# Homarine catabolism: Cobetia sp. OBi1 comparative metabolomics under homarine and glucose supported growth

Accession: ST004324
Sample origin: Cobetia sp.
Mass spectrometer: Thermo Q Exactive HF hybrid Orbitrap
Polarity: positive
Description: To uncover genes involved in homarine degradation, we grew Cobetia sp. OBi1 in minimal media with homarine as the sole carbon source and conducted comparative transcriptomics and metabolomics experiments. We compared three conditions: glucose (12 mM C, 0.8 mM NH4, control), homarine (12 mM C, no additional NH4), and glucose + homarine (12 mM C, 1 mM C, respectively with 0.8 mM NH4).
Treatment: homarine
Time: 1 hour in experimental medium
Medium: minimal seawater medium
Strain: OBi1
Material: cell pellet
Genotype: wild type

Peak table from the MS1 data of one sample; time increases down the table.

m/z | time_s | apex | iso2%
101.035 | 1209 | 8.1e3 | -
401.888 | 1214 | 1.1e4 | -
156.138 | 1214 | 7.9e3 | -
96.056 | 1215 | 6.2e4 | -
120.056 | 1215 | 4.3e4 | -
85.051 | 1215 | 3.3e4 | -
107.061 | 1215 | 2.4e4 | -
217.089 | 1215 | 1.2e4 | -
108.045 | 1215 | 8.4e3 | -
148.112 | 1215 | 8.2e3 | -
120.081 | 1216 | 1.0e4 | -
236.072 | 1217 | 2.3e4 | -
82.066 | 1217 | 8.1e3 | -
134.071 | 1217 | 8.0e3 | -
156.077 | 1217 | 7.8e3 | -
282.030 | 1218 | 1.7e4 | -
216.095 | 1218 | 1.1e4 | -
240.143 | 1220 | 8.4e3 | -
140.144 | 1221 | 8.8e3 | -
382.130 | 1222 | 1.0e4 | -
229.073 | 1223 | 8.7e3 | -
318.112 | 1223 | 8.2e3 | -
73.085 | 1224 | 9.0e3 | -
140.107 | 1226 | 8.2e3 | -
217.107 | 1228 | 1.2e4 | -
112.040 | 1235 | 8.5e3 | -
119.084 | 1236 | 9.2e3 | -
358.919 | 1236 | 8.3e3 | -
178.903 | 1237 | 8.4e3 | -
324.077 | 1239 | 7.9e3 | -
244.934 | 1241 | 8.4e3 | -
234.911 | 1241 | 8.1e3 | -
73.085 | 1242 | 8.4e3 | -
380.900 | 1250 | 7.9e3 | -
174.113 | 1252 | 8.7e3 | -
335.945 | 1252 | 7.9e3 | -
356.881 | 1253 | 8.6e3 | -
193.095 | 1253 | 8.4e3 | -
122.547 | 1255 | 1.2e4 | -
219.899 | 1255 | 8.8e3 | -
135.102 | 1262 | 8.1e3 | -
144.081 | 1263 | 1.0e4 | -
412.889 | 1263 | 1.0e4 | -
148.112 | 1263 | 1.0e4 | -
134.097 | 1263 | 8.9e3 | -
224.979 | 1263 | 8.4e3 | -
85.051 | 1264 | 2.8e4 | -
120.056 | 1264 | 2.8e4 | -
97.051 | 1264 | 1.5e4 | -
178.903 | 1264 | 8.2e3 | -
492.324 | 1264 | 7.8e3 | -
143.082 | 1266 | 5.3e4 | -
161.092 | 1266 | 1.1e4 | -
142.086 | 1267 | 3.7e4 | -
80.948 | 1267 | 1.3e4 | -
217.089 | 1267 | 1.1e4 | -
135.067 | 1267 | 8.6e3 | -
121.029 | 1267 | 8.3e3 | -
70.041 | 1268 | 8.2e3 | -
199.950 | 1273 | 8.6e3 | -
268.155 | 1273 | 8.4e3 | -
171.138 | 1273 | 8.2e3 | -
137.071 | 1275 | 8.0e3 | -
414.837 | 1276 | 1.1e4 | -
140.126 | 1278 | 8.6e3 | -
154.086 | 1278 | 8.3e3 | -
226.967 | 1278 | 8.3e3 | -
336.860 | 1280 | 1.5e4 | -
181.939 | 1280 | 1.1e4 | -
84.912 | 1280 | 8.2e3 | -
214.180 | 1281 | 8.4e3 | -
80.954 | 1283 | 8.6e3 | -
193.095 | 1283 | 7.9e3 | -
382.877 | 1288 | 7.8e3 | -
402.884 | 1289 | 8.0e3 | -
95.086 | 1290 | 1.7e4 | -
334.961 | 1291 | 8.7e3 | -
277.098 | 1294 | 8.0e3 | -
356.881 | 1303 | 8.5e3 | -
261.947 | 1305 | 8.2e3 | -
274.944 | 1308 | 7.9e3 | -
257.968 | 1309 | 1.1e4 | -
533.327 | 1313 | 3.2e4 | -
162.076 | 1314 | 8.5e4 | -
141.074 | 1314 | 4.0e4 | -
196.108 | 1314 | 2.8e4 | -
170.027 | 1314 | 2.2e4 | -
244.024 | 1314 | 9.8e3 | -
113.060 | 1314 | 9.6e3 | -
186.185 | 1314 | 9.3e3 | -
192.062 | 1314 | 9.2e3 | -
245.096 | 1315 | 3.3e4 | -
130.050 | 1315 | 2.6e4 | -
195.088 | 1315 | 2.5e4 | -
291.069 | 1315 | 2.2e4 | -
229.073 | 1315 | 1.1e4 | -
223.097 | 1317 | 7.5e4 | -
